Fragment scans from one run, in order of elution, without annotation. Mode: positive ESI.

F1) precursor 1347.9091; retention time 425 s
m/z | 685.4361 | 686.4401 | 687.4385 | 688.4406
abundance | 100 | 59 | 16 | 3

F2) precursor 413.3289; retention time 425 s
m/z | 123.1164 | 133.1099 | 134.9417 | 187.1494 | 195.7937 | 205.0124 | 230.9743 | 231.2920 | 243.0457 | 250.1653 | 261.1693 | 269.0226 | 270.0175 | 284.1629 | 287.0320 | 305.1639 | 318.8137 | 368.4140 | 410.7340 | 411.2061 | 411.2706 | 413.3240
abundance | 9 | 16 | 10 | 9 | 16 | 9 | 8 | 10 | 9 | 12 | 10 | 12 | 9 | 13 | 12 | 12 | 9 | 9 | 10 | 14 | 10 | 100

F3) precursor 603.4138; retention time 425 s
m/z | 129.9781 | 133.1122 | 167.0825 | 237.0513 | 259.9389 | 324.7114 | 358.8387 | 359.1819 | 384.6880 | 418.2748 | 420.2636 | 427.7963 | 482.7400 | 491.2651 | 518.3932 | 527.4227 | 551.5475 | 595.7330 | 599.7864 | 601.4058 | 601.5083 | 603.4139
abundance | 22 | 27 | 27 | 20 | 21 | 11 | 18 | 12 | 12 | 18 | 17 | 7 | 21 | 15 | 15 | 6 | 15 | 11 | 15 | 16 | 15 | 100

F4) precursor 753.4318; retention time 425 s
m/z | 83.9045 | 245.1446 | 311.2857 | 333.2669 | 416.8595 | 422.7602 | 461.7258 | 463.1254 | 526.1483 | 538.3897 | 573.9018 | 582.1944 | 583.9005 | 607.3850 | 613.5121 | 649.2661 | 661.3818 | 685.4355 | 686.4348 | 691.7894 | 696.3301 | 724.3741
abundance | 21 | 17 | 17 | 21 | 17 | 19 | 25 | 17 | 22 | 17 | 17 | 19 | 21 | 34 | 17 | 19 | 17 | 100 | 49 | 23 | 19 | 18

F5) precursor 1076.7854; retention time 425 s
m/z | 156.9978 | 157.0701 | 178.1366 | 226.9539 | 243.1636 | 265.9611 | 310.2191 | 366.2625 | 409.3234 | 412.7452 | 413.3226 | 414.3264 | 415.2831 | 417.1765 | 417.3081 | 419.2750 | 464.9046 | 519.4859 | 685.4276 | 686.4330 | 793.3731 | 1039.7570
abundance | 19 | 15 | 14 | 13 | 12 | 11 | 11 | 15 | 15 | 13 | 100 | 53 | 12 | 11 | 24 | 16 | 16 | 12 | 40 | 39 | 11 | 13

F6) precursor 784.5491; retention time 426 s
m/z | 106.0668 | 107.0732 | 122.0961 | 123.0875 | 124.0882 | 158.9590 | 189.0465 | 220.1987 | 243.9464 | 437.1419 | 439.2020 | 442.2460 | 495.2742 | 526.7145 | 567.2460 | 601.4204 | 602.7292 | 608.4072 | 629.2239 | 685.4387 | 686.4319 | 780.5651
abundance | 12 | 12 | 100 | 14 | 17 | 9 | 11 | 15 | 14 | 10 | 10 | 9 | 21 | 11 | 12 | 12 | 10 | 11 | 12 | 23 | 16 | 9

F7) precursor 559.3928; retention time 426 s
m/z | 109.0993 | 135.0203 | 173.0912 | 192.0659 | 202.9681 | 223.0639 | 227.7401 | 249.8318 | 300.1710 | 315.0967 | 343.9977 | 351.1179 | 360.1973 | 381.2605 | 385.1605 | 421.2842 | 436.2643 | 463.0911 | 471.3034 | 491.2166 | 513.3755 | 557.4574
abundance | 96 | 66 | 85 | 62 | 68 | 75 | 81 | 91 | 79 | 72 | 81 | 62 | 85 | 91 | 66 | 100 | 70 | 72 | 77 | 60 | 87 | 74

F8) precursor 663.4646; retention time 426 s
m/z | 147.1211 | 251.0447 | 307.1095 | 327.0774 | 328.0811 | 363.1670 | 383.1412 | 384.1452 | 385.1404 | 439.2039 | 440.2063 | 441.2072 | 495.2635 | 496.2676 | 497.2763 | 551.3259 | 552.3289 | 553.3344 | 607.3889 | 608.3938 | 609.3912
abundance | 5 | 10 | 14 | 49 | 13 | 3 | 92 | 17 | 4 | 90 | 29 | 7 | 100 | 38 | 7 | 39 | 14 | 4 | 12 | 8 | 4

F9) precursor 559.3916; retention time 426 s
m/z | 184.8800 | 243.8499 | 243.9928 | 244.8952 | 272.2688 | 276.9223 | 277.1741 | 285.2037 | 288.0273 | 320.1404 | 365.1433 | 392.3138 | 392.7830 | 430.2654 | 434.2461 | 484.2144 | 512.5593 | 513.3901 | 514.4038 | 527.3082 | 557.3433 | 557.8284
abundance | 67 | 85 | 83 | 100 | 81 | 62 | 62 | 65 | 62 | 81 | 67 | 62 | 62 | 63 | 63 | 65 | 100 | 100 | 62 | 79 | 87 | 71

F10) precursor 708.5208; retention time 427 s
m/z | 215.8375 | 251.0411 | 271.0386 | 327.0816 | 346.7827 | 383.1428 | 384.1387 | 439.2011 | 441.1874 | 495.2636 | 496.2631 | 545.0506 | 551.3244 | 552.3216 | 607.3903 | 608.4019 | 609.4141 | 661.4479 | 663.4515 | 664.4421 | 687.4874 | 688.4966
abundance | 24 | 28 | 28 | 25 | 23 | 82 | 25 | 90 | 25 | 87 | 100 | 26 | 78 | 25 | 77 | 47 | 25 | 25 | 48 | 30 | 28 | 28

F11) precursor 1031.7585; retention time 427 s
m/z | 153.8688 | 184.8935 | 232.0432 | 304.8266 | 325.9210 | 364.1704 | 367.3258 | 369.1437 | 369.2974 | 370.1616 | 370.2612 | 370.2998 | 371.2813 | 374.1162 | 374.3016 | 377.1674 | 470.7545 | 523.7858 | 548.1636 | 676.1840 | 685.4391 | 705.5721
abundance | 9 | 8 | 9 | 9 | 10 | 8 | 11 | 9 | 100 | 9 | 8 | 13 | 10 | 9 | 13 | 9 | 11 | 11 | 9 | 8 | 21 | 9

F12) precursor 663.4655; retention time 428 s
m/z | 147.1170 | 251.0453 | 307.1081 | 327.0776 | 328.0747 | 364.1779 | 383.1399 | 384.1446 | 385.1457 | 439.2019 | 440.2049 | 441.2122 | 442.2205 | 495.2658 | 496.2681 | 497.2590 | 551.3271 | 552.3316 | 553.3312 | 607.3842 | 608.3901
abundance | 4 | 6 | 9 | 41 | 3 | 4 | 92 | 35 | 4 | 96 | 23 | 4 | 3 | 100 | 36 | 7 | 40 | 17 | 4 | 16 | 5

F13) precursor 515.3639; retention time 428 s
m/z | 124.9405 | 133.0868 | 152.1086 | 171.9513 | 174.1033 | 246.1676 | 282.1967 | 307.1487 | 357.2868 | 360.8961 | 371.7754 | 396.4004 | 402.1271 | 404.7295 | 410.2296 | 435.4496 | 440.1929 | 467.8613 | 488.3795 | 489.5634 | 512.4059 | 513.4607
abundance | 100 | 84 | 84 | 84 | 76 | 66 | 68 | 66 | 64 | 100 | 96 | 62 | 94 | 90 | 82 | 86 | 94 | 92 | 74 | 72 | 72 | 70

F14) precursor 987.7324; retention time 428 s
m/z | 107.9506 | 167.1261 | 186.1106 | 194.8478 | 208.8021 | 236.2366 | 281.8290 | 304.1979 | 322.1912 | 324.9407 | 325.2265 | 325.2717 | 326.2300 | 326.2732 | 328.2329 | 494.1053 | 551.3040 | 552.3466 | 580.9076 | 685.4334 | 686.4415 | 687.4388
abundance | 11 | 10 | 10 | 11 | 12 | 15 | 12 | 10 | 11 | 11 | 19 | 100 | 14 | 25 | 12 | 12 | 10 | 11 | 10 | 45 | 31 | 17

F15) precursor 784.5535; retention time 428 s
m/z | 83.8734 | 107.0700 | 114.0477 | 122.0961 | 123.0950 | 124.0868 | 226.9507 | 292.1289 | 398.7140 | 452.7895 | 454.1783 | 480.2371 | 495.2961 | 496.8209 | 533.3443 | 551.3342 | 607.4261 | 684.0942 | 685.4050 | 747.1223 | 780.5331 | 781.5472
abundance | 9 | 14 | 9 | 100 | 19 | 39 | 9 | 9 | 10 | 14 | 8 | 8 | 10 | 10 | 11 | 11 | 10 | 9 | 22 | 9 | 11 | 12

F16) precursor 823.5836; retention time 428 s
m/z | 107.9051 | 158.0933 | 158.1594 | 163.1211 | 164.1293 | 235.0970 | 279.0826 | 288.1489 | 297.0925 | 378.8622 | 392.8421 | 429.9516 | 492.3284 | 526.3350 | 567.2787 | 595.9997 | 685.4406 | 686.4634 | 687.4437 | 751.4644 | 782.3726 | 823.5748
abundance | 15 | 17 | 17 | 15 | 20 | 17 | 16 | 17 | 16 | 19 | 21 | 18 | 23 | 16 | 17 | 16 | 51 | 22 | 18 | 25 | 23 | 100

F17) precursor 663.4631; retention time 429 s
m/z | 94.8774 | 147.1140 | 251.0470 | 307.1071 | 327.0787 | 328.0803 | 363.1719 | 383.1391 | 384.1452 | 439.2010 | 440.2044 | 441.2065 | 495.2643 | 496.2635 | 497.2755 | 551.3256 | 552.3295 | 607.3871 | 608.3973
abundance | 4 | 4 | 10 | 11 | 38 | 10 | 5 | 43 | 20 | 76 | 28 | 4 | 100 | 27 | 9 | 36 | 10 | 10 | 7

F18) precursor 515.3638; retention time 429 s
m/z | 101.0623 | 105.9869 | 124.1188 | 133.0984 | 158.9715 | 159.0895 | 182.0871 | 184.8936 | 187.1466 | 210.1273 | 253.0413 | 269.1515 | 298.2740 | 312.2099 | 347.2500 | 379.1609 | 382.2170 | 420.1125 | 421.2106 | 465.4325 | 472.4101 | 513.2717
abundance | 73 | 55 | 66 | 50 | 100 | 56 | 58 | 48 | 92 | 65 | 52 | 53 | 40 | 84 | 63 | 68 | 56 | 85 | 48 | 50 | 35 | 37

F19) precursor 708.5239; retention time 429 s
m/z | 125.0741 | 168.9942 | 226.9479 | 241.0392 | 279.1592 | 357.1963 | 364.1858 | 369.1898 | 373.8393 | 383.1252 | 383.1573 | 399.1989 | 439.1993 | 439.2750 | 440.2517 | 495.2661 | 495.3230 | 496.2728 | 526.6916 | 551.3245 | 607.3765 | 663.4443
abundance | 21 | 17 | 17 | 20 | 17 | 16 | 19 | 19 | 22 | 32 | 35 | 20 | 85 | 18 | 16 | 100 | 21 | 60 | 18 | 65 | 39 | 49

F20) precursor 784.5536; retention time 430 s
m/z | 55.9629 | 82.9827 | 87.0546 | 106.0664 | 120.1030 | 122.0970 | 123.0928 | 124.0874 | 383.1359 | 439.2011 | 495.2662 | 496.2712 | 607.3555 | 685.4434 | 686.4319 | 766.2736 | 780.5456 | 781.0544 | 781.5312 | 781.5699 | 782.8911 | 782.9578
abundance | 16 | 17 | 19 | 16 | 19 | 100 | 21 | 28 | 15 | 16 | 22 | 14 | 14 | 21 | 26 | 15 | 24 | 15 | 18 | 15 | 18 | 17

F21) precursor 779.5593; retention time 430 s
m/z | 107.0715 | 117.0902 | 122.0940 | 158.9690 | 281.2047 | 383.1203 | 399.2112 | 439.2083 | 451.2820 | 495.2707 | 497.4470 | 551.3177 | 606.7916 | 607.3604 | 609.1717 | 685.4780 | 686.4757 | 693.9529 | 700.8962 | 711.3945 | 767.0507 | 779.5491
abundance | 8 | 9 | 23 | 9 | 8 | 9 | 10 | 8 | 11 | 9 | 9 | 13 | 8 | 9 | 10 | 10 | 8 | 17 | 9 | 8 | 9 | 100

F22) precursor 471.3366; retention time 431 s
m/z | 114.1328 | 115.0767 | 158.9615 | 224.8688 | 225.1494 | 227.0558 | 252.8577 | 252.9653 | 275.7710 | 276.8794 | 288.8556 | 309.1263 | 323.2569 | 324.1234 | 333.0960 | 357.0312 | 383.3462 | 396.7495 | 430.2408 | 443.2761 | 457.3124 | 469.5162
abundance | 80 | 56 | 89 | 91 | 82 | 59 | 57 | 76 | 70 | 67 | 56 | 80 | 83 | 74 | 56 | 80 | 67 | 98 | 100 | 78 | 74 | 69

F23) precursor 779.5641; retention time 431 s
m/z | 113.0679 | 113.8459 | 114.0903 | 116.1102 | 118.0900 | 119.0604 | 120.1029 | 122.0946 | 274.0781 | 367.8182 | 368.2840 | 439.2083 | 530.4758 | 543.7366 | 560.3322 | 604.7488 | 678.3286 | 685.4376 | 693.4601 | 736.4495 | 744.4160 | 776.1561
abundance | 65 | 54 | 79 | 67 | 83 | 56 | 67 | 100 | 57 | 54 | 75 | 52 | 75 | 54 | 54 | 56 | 57 | 75 | 57 | 54 | 62 | 54

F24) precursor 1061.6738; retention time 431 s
m/z | 99.0100 | 156.1311 | 178.8785 | 187.0350 | 198.9757 | 232.1827 | 254.2521 | 271.2649 | 287.0993 | 358.3069 | 396.1653 | 396.3056 | 396.3729 | 399.2102 | 400.2087 | 401.2697 | 405.2881 | 472.7692 | 518.7330 | 685.4398 | 686.3140 | 686.4265
abundance | 17 | 17 | 20 | 19 | 16 | 15 | 20 | 19 | 17 | 33 | 18 | 15 | 18 | 100 | 16 | 16 | 20 | 14 | 17 | 27 | 15 | 47

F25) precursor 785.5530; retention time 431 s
m/z | 50.0066 | 106.0607 | 120.1008 | 122.0967 | 123.0942 | 124.0870 | 127.0695 | 264.8586 | 343.1454 | 452.9027 | 495.2694 | 496.2597 | 551.3111 | 552.3182 | 552.3482 | 553.3391 | 580.4379 | 686.4277 | 737.5302 | 747.3513 | 748.4998 | 783.1694
abundance | 15 | 11 | 13 | 100 | 11 | 13 | 14 | 12 | 11 | 10 | 16 | 20 | 15 | 10 | 11 | 11 | 11 | 19 | 14 | 10 | 15 | 10

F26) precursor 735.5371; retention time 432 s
m/z | 137.0608 | 147.1160 | 219.1693 | 256.9729 | 282.9130 | 342.7144 | 385.2310 | 387.3707 | 391.1443 | 420.1047 | 439.2184 | 466.3005 | 484.1843 | 495.2637 | 552.3568 | 564.0275 | 608.2489 | 647.4145 | 648.4299 | 649.4168 | 691.4233 | 733.3746
abundance | 80 | 72 | 82 | 72 | 72 | 79 | 66 | 67 | 62 | 69 | 69 | 69 | 75 | 84 | 100 | 66 | 62 | 72 | 69 | 90 | 82 | 74

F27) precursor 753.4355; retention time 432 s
m/z | 81.0291 | 90.0871 | 129.9849 | 163.0705 | 218.9689 | 240.7490 | 249.0272 | 340.7681 | 380.3052 | 419.7376 | 435.2467 | 580.4479 | 628.3509 | 655.7180 | 660.4611 | 685.4360 | 686.4324 | 687.4335 | 693.4187 | 749.5084 | 750.5026 | 751.6159
abundance | 16 | 18 | 12 | 12 | 13 | 15 | 14 | 12 | 20 | 12 | 20 | 14 | 13 | 12 | 12 | 100 | 21 | 17 | 15 | 13 | 31 | 15

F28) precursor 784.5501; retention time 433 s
m/z | 82.0264 | 98.9625 | 100.1122 | 106.0607 | 107.0768 | 122.0979 | 123.0970 | 123.1297 | 124.0865 | 244.8457 | 250.8774 | 294.9493 | 398.9172 | 439.1952 | 471.3339 | 495.2679 | 538.6301 | 598.8317 | 649.0281 | 685.4316 | 686.4379 | 760.5386
abundance | 12 | 14 | 14 | 12 | 12 | 100 | 15 | 16 | 14 | 13 | 13 | 12 | 13 | 19 | 13 | 24 | 14 | 13 | 12 | 20 | 19 | 17

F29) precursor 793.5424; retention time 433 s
m/z | 130.0167 | 130.1566 | 133.0342 | 134.1018 | 136.0816 | 140.8946 | 375.2454 | 402.9383 | 424.6860 | 439.2044 | 467.2939 | 496.2850 | 502.9714 | 522.6118 | 547.2839 | 658.4627 | 659.5868 | 685.4316 | 686.4172 | 735.4944 | 747.5151 | 793.5345
abundance | 31 | 48 | 35 | 35 | 32 | 33 | 31 | 30 | 41 | 30 | 39 | 64 | 31 | 31 | 33 | 31 | 30 | 61 | 44 | 30 | 30 | 100

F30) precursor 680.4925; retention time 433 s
m/z | 236.8889 | 307.1161 | 327.0770 | 329.1594 | 363.1743 | 383.1385 | 384.1439 | 439.2019 | 440.2007 | 441.2079 | 495.2646 | 496.2725 | 497.2761 | 551.3263 | 552.3272 | 553.3256 | 607.3927 | 608.3943 | 615.1498 | 663.4482 | 677.4550 | 678.4636
abundance | 6 | 7 | 20 | 5 | 7 | 61 | 22 | 88 | 27 | 8 | 100 | 34 | 17 | 77 | 18 | 8 | 29 | 21 | 5 | 8 | 9 | 5

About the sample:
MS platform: maXis
Preparation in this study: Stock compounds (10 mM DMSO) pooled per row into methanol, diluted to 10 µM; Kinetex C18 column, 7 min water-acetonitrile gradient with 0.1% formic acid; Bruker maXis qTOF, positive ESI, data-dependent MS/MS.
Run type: standard
Dose: 10 µM
Extract: methanol
Data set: NIH Pharmacologically Active Library
Accession: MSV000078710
